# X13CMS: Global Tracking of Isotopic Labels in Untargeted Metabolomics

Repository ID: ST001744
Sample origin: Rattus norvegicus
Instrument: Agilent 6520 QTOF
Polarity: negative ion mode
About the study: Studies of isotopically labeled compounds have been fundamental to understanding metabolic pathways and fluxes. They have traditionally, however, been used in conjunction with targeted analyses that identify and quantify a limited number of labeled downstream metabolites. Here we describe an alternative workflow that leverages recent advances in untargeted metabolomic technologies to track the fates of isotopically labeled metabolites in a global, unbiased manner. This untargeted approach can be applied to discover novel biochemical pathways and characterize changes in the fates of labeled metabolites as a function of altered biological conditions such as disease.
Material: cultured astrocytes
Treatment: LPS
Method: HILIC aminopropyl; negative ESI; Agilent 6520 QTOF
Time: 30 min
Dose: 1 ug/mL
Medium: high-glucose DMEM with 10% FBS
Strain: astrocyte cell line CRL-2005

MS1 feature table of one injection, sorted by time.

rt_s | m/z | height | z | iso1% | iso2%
9 | 344.995 | 2.9e3 | - | - | -
14 | 287.095 | 2.5e3 | - | - | -
20 | 131.038 | 3.1e3 | - | - | -
25 | 287.043 | 2.6e3 | - | - | -
29 | 195.043 | 3.8e3 | - | - | -
34 | 250.069 | 2.9e3 | - | - | -
37 | 141.013 | 3.1e3 | - | - | -
37 | 353.128 | 2.6e3 | - | - | -
39 | 248.050 | 3.1e3 | - | - | -
41 | 288.069 | 3.3e3 | - | - | -
41 | 130.956 | 2.7e3 | - | - | -
42 | 210.931 | 5.4e3 | - | - | -
43 | 235.951 | 2.4e3 | - | - | -
45 | 87.045 | 1.0e4 | - | - | -
52 | 234.920 | 3.7e3 | - | - | -
56 | 131.036 | 2.9e3 | - | - | -
60 | 366.151 | 3.0e3 | - | - | -
60 | 141.010 | 2.8e3 | - | - | -
61 | 287.095 | 2.4e3 | - | - | -
64 | 344.999 | 3.7e3 | - | - | -
64 | 131.038 | 2.8e3 | - | - | -
66 | 180.057 | 2.7e3 | - | - | -
67 | 353.131 | 2.6e3 | - | - | -
69 | 263.053 | 3.2e3 | - | - | -
70 | 365.110 | 2.5e3 | - | - | -
73 | 248.054 | 2.5e3 | - | - | -
74 | 194.932 | 3.9e3 | - | - | -
74 | 141.013 | 2.9e3 | - | - | -
77 | 365.114 | 2.9e3 | - | - | -
78 | 272.085 | 2.4e3 | - | - | -
79 | 426.281 | 4.5e3 | - | - | -
79 | 460.266 | 2.8e3 | - | - | -
81 | 263.055 | 2.7e3 | - | - | -
81 | 353.135 | 2.5e3 | - | - | -
82 | 116.956 | 2.8e3 | - | - | -
87 | 713.124 | 3.7e3 | - | - | -
87 | 98.971 | 2.7e3 | - | - | -
88 | 1083.421 | 7.9e3 | 1 | 62 | -
88 | 809.248 | 6.1e3 | 1 | 55 | -
88 | 801.294 | 3.3e3 | - | - | -
89 | 891.520 | 9.4e3 | 1 | 60 | 21
89 | 675.276 | 6.5e3 | 1 | 41 | -
89 | 1333.575 | 6.1e3 | 1 | 73 | -
89 | 919.551 | 5.3e3 | 1 | 55 | -
89 | 852.286 | 5.1e3 | - | - | -
89 | 635.284 | 3.6e3 | - | - | -
89 | 564.338 | 3.3e3 | - | - | -
89 | 1307.549 | 3.3e3 | 1 | 83 | 65
89 | 557.102 | 3.2e3 | - | - | -
89 | 638.301 | 3.1e3 | - | - | -
90 | 580.330 | 4.3e3 | 1 | 50 | -
90 | 742.429 | 3.9e3 | - | - | -
90 | 725.318 | 2.7e3 | - | - | -
91 | 861.376 | 1.2e4 | 1 | 48 | 21
91 | 598.271 | 1.2e4 | 1 | 43 | -
91 | 485.064 | 9.0e3 | - | - | -
91 | 749.384 | 7.8e3 | - | - | -
91 | 459.322 | 5.7e3 | - | - | -
91 | 684.354 | 4.8e3 | - | - | -
91 | 765.378 | 3.9e3 | - | - | -
91 | 582.278 | 3.8e3 | - | - | -
91 | 954.646 | 3.7e3 | 1 | 77 | -
91 | 970.640 | 3.1e3 | - | - | -
91 | 199.167 | 2.6e3 | - | - | -
92 | 556.260 | 1.2e4 | 1 | 37 | -
92 | 806.416 | 1.0e4 | 1 | 66 | -
92 | 508.276 | 7.6e3 | - | - | -
92 | 702.365 | 6.7e3 | 1 | 46 | -
92 | 718.377 | 6.0e3 | 1 | 51 | -
92 | 686.364 | 5.7e3 | - | - | -
92 | 608.292 | 5.6e3 | - | - | -
92 | 788.422 | 4.9e3 | 1 | 68 | -
92 | 592.296 | 4.8e3 | - | - | -
92 | 435.280 | 4.2e3 | - | - | -
92 | 808.401 | 4.2e3 | - | - | -
92 | 826.382 | 3.8e3 | - | - | -
92 | 804.424 | 3.3e3 | - | - | -
92 | 820.428 | 2.7e3 | - | - | -
93 | 798.369 | 8.1e3 | - | - | -
93 | 572.256 | 4.8e3 | - | - | -
93 | 403.062 | 4.6e3 | - | - | -
93 | 651.280 | 4.5e3 | - | - | -
93 | 538.260 | 3.8e3 | - | - | -
93 | 822.415 | 3.8e3 | - | - | -
93 | 825.387 | 3.8e3 | - | - | -
94 | 624.286 | 9.0e3 | - | - | -
94 | 384.307 | 8.9e3 | - | - | -
94 | 437.333 | 7.1e3 | - | - | -
94 | 226.179 | 5.3e3 | - | - | -
95 | 445.343 | 9.4e3 | - | - | -
95 | 1003.702 | 7.7e3 | - | - | -
95 | 1061.743 | 6.2e3 | - | - | -
95 | 301.213 | 6.1e3 | - | - | -
96 | 350.301 | 1.3e4 | - | - | -
96 | 701.467 | 1.1e4 | - | - | -
96 | 443.034 | 1.1e4 | - | - | -
96 | 945.661 | 9.9e3 | 1 | 51 | -
96 | 265.178 | 9.9e3 | - | - | -
96 | 291.228 | 6.6e3 | - | - | -
96 | 671.137 | 5.8e3 | - | - | -
